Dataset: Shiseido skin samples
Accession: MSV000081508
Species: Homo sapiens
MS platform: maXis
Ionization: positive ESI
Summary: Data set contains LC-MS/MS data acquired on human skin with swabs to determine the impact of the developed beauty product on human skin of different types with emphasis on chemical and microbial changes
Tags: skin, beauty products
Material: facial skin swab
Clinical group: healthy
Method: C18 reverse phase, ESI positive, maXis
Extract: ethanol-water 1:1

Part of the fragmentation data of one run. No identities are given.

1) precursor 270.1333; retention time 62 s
mz=114.090 int=18
mz=132.100 int=16
mz=133.102 int=16
mz=145.095 int=14
mz=165.054 int=31
mz=171.066 int=19
mz=176.896 int=23
mz=178.833 int=4
mz=194.906 int=13
mz=198.928 int=30
mz=208.928 int=12
mz=209.052 int=18
mz=213.979 int=14
mz=216.894 int=26
mz=216.943 int=21
mz=227.008 int=15
mz=228.948 int=18
mz=232.940 int=4
mz=234.951 int=100
mz=235.003 int=26
mz=235.952 int=7
mz=236.954 int=11
mz=243.922 int=17
mz=250.940 int=15
mz=251.093 int=17
mz=251.195 int=21
mz=251.942 int=24
mz=252.916 int=13
mz=252.963 int=66
mz=254.967 int=19
mz=261.057 int=22
mz=261.911 int=20
mz=270.133 int=33

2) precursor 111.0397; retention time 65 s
mz=78.000 int=49
mz=79.015 int=38
mz=88.021 int=55
mz=89.086 int=16
mz=93.953 int=44
mz=97.029 int=100

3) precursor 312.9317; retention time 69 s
mz=149.091 int=21
mz=177.082 int=16
mz=196.910 int=21
mz=211.955 int=36
mz=230.937 int=17
mz=232.883 int=25
mz=237.869 int=15
mz=245.869 int=17
mz=255.882 int=27
mz=256.875 int=21
mz=257.029 int=17
mz=257.937 int=23
mz=258.896 int=76
mz=258.959 int=17
mz=260.888 int=14
mz=261.814 int=18
mz=266.911 int=13
mz=269.936 int=29
mz=274.888 int=21
mz=276.911 int=35
mz=277.910 int=49
mz=293.103 int=8
mz=293.933 int=25
mz=294.918 int=100
mz=295.177 int=6
mz=295.911 int=14
mz=296.921 int=14
mz=299.904 int=20
mz=304.101 int=21
mz=304.289 int=23
mz=305.014 int=26
mz=305.883 int=40
mz=308.901 int=19

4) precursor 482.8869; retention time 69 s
mz=241.947 int=20
mz=300.885 int=15
mz=301.031 int=22
mz=332.871 int=30
mz=350.866 int=42
mz=356.815 int=19
mz=360.998 int=23
mz=366.764 int=21
mz=366.816 int=32
mz=368.891 int=40
mz=369.879 int=13
mz=370.874 int=17
mz=372.787 int=21
mz=374.829 int=33
mz=376.825 int=25
mz=383.842 int=21
mz=391.820 int=28
mz=392.850 int=25
mz=411.841 int=26
mz=412.831 int=20
mz=423.507 int=49
mz=427.857 int=24
mz=428.847 int=62
mz=429.677 int=18
mz=429.855 int=46
mz=436.150 int=19
mz=443.321 int=28
mz=444.826 int=21
mz=446.859 int=100
mz=448.319 int=20
mz=449.831 int=21
mz=451.825 int=29
mz=462.835 int=23
mz=464.872 int=65
mz=466.863 int=69
mz=482.880 int=62

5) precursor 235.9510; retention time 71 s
mz=93.083 int=16
mz=156.967 int=34
mz=178.066 int=49
mz=182.943 int=64
mz=188.877 int=17
mz=189.113 int=14
mz=198.939 int=70
mz=199.023 int=39
mz=200.941 int=39
mz=206.997 int=35
mz=209.076 int=100
mz=214.937 int=61
mz=216.897 int=33
mz=216.942 int=96
mz=217.799 int=11
mz=218.954 int=26
mz=225.024 int=45

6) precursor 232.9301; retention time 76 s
mz=166.900 int=51
mz=172.874 int=24
mz=180.921 int=35
mz=187.021 int=29
mz=187.963 int=10
mz=190.129 int=45
mz=193.944 int=47
mz=196.911 int=52
mz=198.928 int=100
mz=198.973 int=18
mz=209.957 int=53
mz=213.923 int=74
mz=216.945 int=45
mz=227.981 int=31
mz=230.003 int=39
mz=231.097 int=63
mz=231.138 int=34

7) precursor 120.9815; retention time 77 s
mz=84.960 int=100
mz=102.970 int=64
mz=120.980 int=14

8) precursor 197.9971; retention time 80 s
mz=134.947 int=32
mz=156.959 int=35
mz=174.973 int=100
mz=176.975 int=18
mz=178.807 int=7
mz=178.974 int=29
mz=181.014 int=40

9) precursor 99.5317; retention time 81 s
mz=79.020 int=28
mz=88.025 int=23
mz=92.907 int=9
mz=97.030 int=100

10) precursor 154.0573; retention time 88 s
mz=101.948 int=26
mz=112.024 int=28
mz=125.001 int=62
mz=133.979 int=70
mz=134.993 int=4
mz=142.982 int=61
mz=154.054 int=100

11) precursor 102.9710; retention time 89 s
mz=79.016 int=18
mz=84.961 int=100
mz=86.099 int=4
mz=88.024 int=19
mz=102.970 int=57

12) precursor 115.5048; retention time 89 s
mz=115.505 int=100

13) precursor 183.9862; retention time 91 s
mz=96.994 int=25
mz=97.969 int=61
mz=106.943 int=18
mz=108.958 int=36
mz=115.971 int=87
mz=125.969 int=22
mz=125.989 int=29
mz=131.973 int=14
mz=133.978 int=74
mz=141.953 int=32
mz=142.962 int=23
mz=142.986 int=55
mz=143.966 int=16
mz=143.987 int=27
mz=148.978 int=38
mz=154.952 int=28
mz=156.978 int=22
mz=159.968 int=100
mz=160.970 int=27
mz=162.005 int=59
mz=164.972 int=40
mz=166.962 int=36
mz=167.991 int=27
mz=172.969 int=53
mz=173.964 int=29
mz=177.980 int=27
mz=179.986 int=23
mz=181.971 int=19

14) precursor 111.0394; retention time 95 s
mz=79.017 int=100
mz=79.041 int=57
mz=88.022 int=82
mz=88.896 int=8
mz=99.011 int=48
mz=100.041 int=5

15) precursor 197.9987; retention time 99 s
mz=84.958 int=23
mz=109.107 int=15
mz=122.984 int=23
mz=156.963 int=19
mz=157.999 int=16
mz=167.958 int=21
mz=174.975 int=100
mz=176.979 int=26
mz=188.972 int=18
mz=192.982 int=14
mz=193.966 int=24
mz=194.986 int=4

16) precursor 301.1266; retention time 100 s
mz=121.033 int=9
mz=200.887 int=6
mz=208.908 int=8
mz=212.925 int=9
mz=221.925 int=7
mz=222.860 int=6
mz=224.909 int=7
mz=242.876 int=1
mz=248.935 int=1
mz=251.934 int=8
mz=263.905 int=3
mz=264.839 int=3
mz=266.944 int=3
mz=269.892 int=6
mz=272.920 int=8
mz=272.951 int=6
mz=275.004 int=10
mz=282.904 int=4
mz=283.917 int=7
mz=284.183 int=4
mz=286.940 int=1
mz=287.936 int=8
mz=290.894 int=4
mz=301.126 int=100

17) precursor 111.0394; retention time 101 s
mz=79.020 int=89
mz=88.026 int=100
mz=89.942 int=61
mz=90.008 int=90
mz=93.955 int=86
mz=99.011 int=99

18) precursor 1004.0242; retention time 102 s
mz=146.930 int=3
mz=321.928 int=4
mz=677.975 int=3
mz=735.948 int=4
mz=864.104 int=6
mz=931.247 int=6
mz=943.992 int=100
mz=944.232 int=3
mz=944.995 int=14
mz=946.011 int=4

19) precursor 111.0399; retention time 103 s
mz=79.017 int=93
mz=87.004 int=22
mz=88.004 int=18
mz=88.023 int=100
mz=88.089 int=13
mz=88.916 int=3
mz=91.027 int=17
mz=96.007 int=12
mz=97.027 int=62
mz=99.016 int=13
mz=100.028 int=26

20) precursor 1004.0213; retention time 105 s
mz=299.922 int=6
mz=360.934 int=9
mz=411.933 int=6
mz=521.953 int=4
mz=657.936 int=4
mz=666.707 int=4
mz=696.983 int=4
mz=706.390 int=8
mz=769.951 int=3
mz=855.345 int=12
mz=888.130 int=5
mz=902.012 int=6
mz=943.391 int=3
mz=943.997 int=100
mz=944.188 int=4
mz=944.989 int=30
mz=946.495 int=6
mz=949.265 int=6
mz=1001.980 int=6

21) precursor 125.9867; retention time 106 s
mz=81.002 int=56
mz=84.960 int=69
mz=89.962 int=54
mz=97.007 int=49
mz=99.000 int=27
mz=102.970 int=35
mz=104.975 int=12
mz=106.963 int=100
mz=106.992 int=55
mz=108.988 int=53
mz=117.016 int=88
mz=118.004 int=55
mz=119.853 int=10

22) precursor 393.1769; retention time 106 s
mz=102.052 int=45
mz=142.061 int=38
mz=217.871 int=50
mz=247.070 int=21
mz=268.278 int=38
mz=272.341 int=10
mz=282.835 int=29
mz=300.086 int=27
mz=300.839 int=36
mz=302.870 int=27
mz=319.813 int=35
mz=327.163 int=29
mz=327.841 int=55
mz=330.907 int=35
mz=331.821 int=28
mz=331.897 int=22
mz=332.908 int=20
mz=336.884 int=36
mz=337.883 int=31
mz=339.852 int=27
mz=351.018 int=38
mz=354.889 int=79
mz=356.885 int=100
mz=357.889 int=46
mz=361.147 int=68
mz=365.865 int=18
mz=372.841 int=10
mz=372.897 int=80
mz=373.013 int=30
mz=383.788 int=8
mz=390.019 int=12
mz=390.856 int=28
mz=390.887 int=100
mz=391.255 int=18

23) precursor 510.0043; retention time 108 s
mz=174.988 int=25
mz=229.061 int=19
mz=247.934 int=29
mz=261.142 int=18
mz=314.831 int=28
mz=349.764 int=34
mz=352.812 int=38
mz=359.148 int=22
mz=365.895 int=23
mz=373.139 int=22
mz=379.813 int=23
mz=396.468 int=32
mz=410.865 int=16
mz=412.808 int=20
mz=413.845 int=24
mz=416.861 int=19
mz=422.340 int=21
mz=425.823 int=25
mz=446.001 int=16
mz=446.857 int=32
mz=458.807 int=22
mz=461.166 int=20
mz=465.885 int=21
mz=466.811 int=29
mz=472.324 int=38
mz=474.152 int=29
mz=474.827 int=44
mz=480.460 int=29
mz=481.007 int=37
mz=488.806 int=21
mz=489.301 int=28
mz=491.654 int=25
mz=493.798 int=21
mz=498.487 int=19
mz=499.026 int=24
mz=507.497 int=100

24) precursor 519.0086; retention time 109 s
mz=95.014 int=39
mz=169.985 int=27
mz=192.896 int=8
mz=228.887 int=54
mz=241.953 int=27
mz=246.920 int=37
mz=247.933 int=25
mz=258.967 int=27
mz=275.889 int=47
mz=306.985 int=39
mz=330.949 int=23
mz=339.947 int=24
mz=342.888 int=25
mz=348.829 int=33
mz=372.818 int=19
mz=374.811 int=33
mz=386.466 int=28
mz=393.828 int=12
mz=407.350 int=45
mz=438.794 int=24
mz=466.230 int=47
mz=467.134 int=36
mz=471.820 int=33
mz=474.807 int=34
mz=474.938 int=34
mz=475.814 int=30
mz=483.173 int=23
mz=490.318 int=38
mz=491.088 int=33
mz=493.833 int=27
mz=498.512 int=43
mz=502.810 int=18
mz=502.951 int=24
mz=507.500 int=100
mz=507.997 int=74
mz=510.005 int=16

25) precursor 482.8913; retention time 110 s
mz=98.975 int=17
mz=275.895 int=19
mz=283.891 int=26
mz=291.866 int=19
mz=292.901 int=24
mz=296.853 int=20
mz=308.919 int=19
mz=311.918 int=35
mz=313.807 int=22
mz=314.913 int=25
mz=315.860 int=16
mz=350.860 int=27
mz=351.880 int=17
mz=356.809 int=14
mz=368.882 int=22
mz=371.808 int=24
mz=376.817 int=26
mz=388.876 int=19
mz=392.843 int=50
mz=393.834 int=49
mz=410.854 int=14
mz=428.850 int=35
mz=428.962 int=17
mz=429.885 int=19
mz=430.861 int=18
mz=441.394 int=21
mz=441.485 int=16
mz=441.837 int=24
mz=446.865 int=100
mz=448.870 int=25
mz=452.780 int=14
mz=462.850 int=27
mz=464.869 int=97
mz=465.871 int=40
mz=466.872 int=21
mz=480.849 int=18

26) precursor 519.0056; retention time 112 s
mz=150.963 int=25
mz=186.994 int=22
mz=200.955 int=27
mz=211.111 int=36
mz=227.919 int=34
mz=273.026 int=20
mz=289.977 int=30
mz=290.946 int=19
mz=315.057 int=36
mz=359.896 int=35
mz=376.367 int=30
mz=379.866 int=33
mz=381.892 int=50
mz=392.846 int=30
mz=407.762 int=38
mz=413.932 int=27
mz=415.763 int=30
mz=421.101 int=27
mz=428.828 int=28
mz=433.934 int=38
mz=443.000 int=34
mz=446.172 int=48
mz=446.296 int=25
mz=448.267 int=39
mz=448.861 int=36
mz=449.839 int=26
mz=466.809 int=34
mz=473.806 int=40
mz=478.824 int=39
mz=494.025 int=25
mz=494.803 int=28
mz=498.488 int=100
mz=499.197 int=30
mz=507.494 int=98
mz=510.743 int=36
mz=516.495 int=41

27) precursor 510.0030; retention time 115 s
mz=168.975 int=17
mz=229.918 int=8
mz=244.912 int=18
mz=247.032 int=12
mz=299.929 int=11
mz=310.922 int=19
mz=313.979 int=11
mz=334.817 int=11
mz=338.843 int=16
mz=343.793 int=18
mz=368.971 int=22
mz=386.884 int=15
mz=414.829 int=20
mz=418.778 int=14
mz=421.831 int=24
mz=426.788 int=16
mz=429.850 int=11
mz=435.779 int=9
mz=438.807 int=13
mz=439.804 int=11
mz=442.494 int=18
mz=454.943 int=10
mz=456.810 int=13
mz=459.336 int=20
mz=461.476 int=17
mz=465.167 int=25
mz=471.209 int=11
mz=498.493 int=37
mz=498.984 int=10
mz=506.414 int=14
mz=506.837 int=8
mz=507.496 int=100
mz=507.995 int=31

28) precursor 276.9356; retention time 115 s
mz=133.120 int=7
mz=144.992 int=7
mz=146.984 int=30
mz=152.952 int=32
mz=173.050 int=12
mz=185.900 int=41
mz=192.939 int=15
mz=194.906 int=38
mz=196.126 int=45
mz=198.938 int=32
mz=199.958 int=26
mz=204.911 int=31
mz=213.039 int=25
mz=214.909 int=25
mz=216.970 int=30
mz=217.965 int=8
mz=221.925 int=44
mz=230.933 int=30
mz=233.046 int=39
mz=233.901 int=37
mz=234.952 int=77
mz=248.947 int=61
mz=249.940 int=56
mz=252.964 int=65
mz=254.954 int=27
mz=257.968 int=26
mz=259.114 int=25
mz=260.932 int=28
mz=266.952 int=100
mz=267.927 int=55
mz=269.920 int=37
mz=273.909 int=26
mz=274.930 int=23

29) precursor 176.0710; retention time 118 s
mz=106.992 int=3
mz=110.032 int=6
mz=121.086 int=7
mz=128.950 int=5
mz=138.963 int=5
mz=140.961 int=2
mz=145.016 int=3
mz=145.047 int=8
mz=154.061 int=22
mz=154.147 int=1
mz=156.966 int=8
mz=158.968 int=15
mz=159.968 int=8
mz=159.986 int=4
mz=176.072 int=100

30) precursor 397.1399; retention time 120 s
mz=263.079 int=6
mz=265.082 int=3
mz=281.093 int=4
mz=307.108 int=14
mz=351.088 int=5
mz=351.134 int=100
mz=352.137 int=17
mz=353.128 int=4

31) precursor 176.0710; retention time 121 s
mz=96.999 int=1
mz=121.029 int=1
mz=136.944 int=2
mz=138.966 int=6
mz=139.962 int=1
mz=140.960 int=1
mz=144.987 int=2
mz=145.049 int=2
mz=146.992 int=2
mz=154.056 int=21
mz=156.973 int=7
mz=157.979 int=3
mz=158.004 int=2
mz=158.968 int=3
mz=159.080 int=3
mz=163.026 int=4
mz=173.991 int=3
mz=176.070 int=100

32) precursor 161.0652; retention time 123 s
mz=84.961 int=3
mz=95.117 int=2
mz=100.992 int=1
mz=102.970 int=4
mz=109.064 int=2
mz=117.036 int=2
mz=120.981 int=6
mz=125.986 int=4
mz=126.044 int=9
mz=127.042 int=2
mz=131.973 int=3
mz=139.049 int=10
mz=141.986 int=1
mz=142.058 int=2
mz=143.997 int=11
mz=145.015 int=1
mz=148.981 int=1
mz=152.065 int=3
mz=161.065 int=100

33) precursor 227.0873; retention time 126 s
mz=95.026 int=4
mz=99.083 int=9
mz=118.025 int=11
mz=138.045 int=9
mz=143.069 int=6
mz=147.047 int=20
mz=153.051 int=12
mz=158.040 int=13
mz=158.098 int=5
mz=161.063 int=13
mz=165.016 int=9
mz=181.001 int=6
mz=181.040 int=9
mz=182.938 int=14
mz=184.969 int=22
mz=185.034 int=6
mz=198.958 int=10
mz=202.991 int=14
mz=204.031 int=5
mz=207.050 int=12
mz=207.989 int=7
mz=211.015 int=10
mz=216.944 int=8
mz=225.065 int=12
mz=227.086 int=100

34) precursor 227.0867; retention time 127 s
mz=100.993 int=7
mz=106.017 int=10
mz=116.032 int=10
mz=135.038 int=9
mz=147.047 int=14
mz=147.891 int=4
mz=148.923 int=3
mz=152.039 int=12
mz=162.069 int=9
mz=163.017 int=9
mz=168.930 int=11
mz=169.031 int=6
mz=169.062 int=23
mz=173.930 int=7
mz=184.965 int=7
mz=191.943 int=15
mz=193.018 int=8
mz=198.934 int=8
mz=200.947 int=18
mz=201.044 int=7
mz=202.994 int=8
mz=203.059 int=13
mz=204.951 int=13
mz=205.073 int=11
mz=207.984 int=13
mz=209.947 int=10
mz=211.075 int=3
mz=211.239 int=3
mz=222.106 int=11
mz=222.754 int=5
mz=225.064 int=9
mz=227.083 int=100

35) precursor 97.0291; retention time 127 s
mz=79.005 int=100

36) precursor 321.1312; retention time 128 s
mz=88.992 int=1
mz=201.944 int=3
mz=214.934 int=4
mz=223.927 int=1
mz=224.898 int=1
mz=228.886 int=4
mz=231.109 int=2
mz=232.932 int=4
mz=233.939 int=4
mz=236.874 int=5
mz=245.035 int=2
mz=251.067 int=2
mz=253.917 int=3
mz=262.070 int=4
mz=274.097 int=3
mz=277.103 int=3
mz=290.896 int=3
mz=292.905 int=5
mz=292.935 int=4
mz=294.907 int=5
mz=295.944 int=4
mz=301.891 int=3
mz=305.379 int=5
mz=319.139 int=18
mz=321.131 int=100

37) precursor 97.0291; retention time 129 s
mz=97.009 int=100
mz=97.028 int=19

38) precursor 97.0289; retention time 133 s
mz=78.977 int=100
mz=78.996 int=70

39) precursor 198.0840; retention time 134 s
mz=130.050 int=4
mz=132.046 int=10
mz=138.962 int=1
mz=138.995 int=3
mz=145.052 int=4
mz=154.057 int=13
mz=155.047 int=2
mz=156.961 int=4
mz=158.017 int=2
mz=160.975 int=2
mz=171.200 int=3
mz=174.974 int=4
mz=175.975 int=2
mz=176.072 int=15
mz=176.998 int=4
mz=178.971 int=4
mz=179.987 int=3
mz=181.986 int=3
mz=188.976 int=4
mz=189.043 int=4
mz=192.980 int=4
mz=198.083 int=100

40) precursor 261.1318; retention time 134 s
mz=115.005 int=1
mz=120.082 int=5
mz=144.061 int=3
mz=186.007 int=3
mz=194.905 int=4
mz=201.048 int=3
mz=206.927 int=2
mz=207.134 int=4
mz=208.924 int=5
mz=211.953 int=4
mz=225.029 int=4
mz=225.103 int=4
mz=230.980 int=4
mz=235.084 int=2
mz=235.968 int=7
mz=242.920 int=9
mz=242.942 int=3
mz=245.140 int=2
mz=246.150 int=3
mz=250.936 int=2
mz=254.953 int=4
mz=259.104 int=1
mz=261.133 int=100
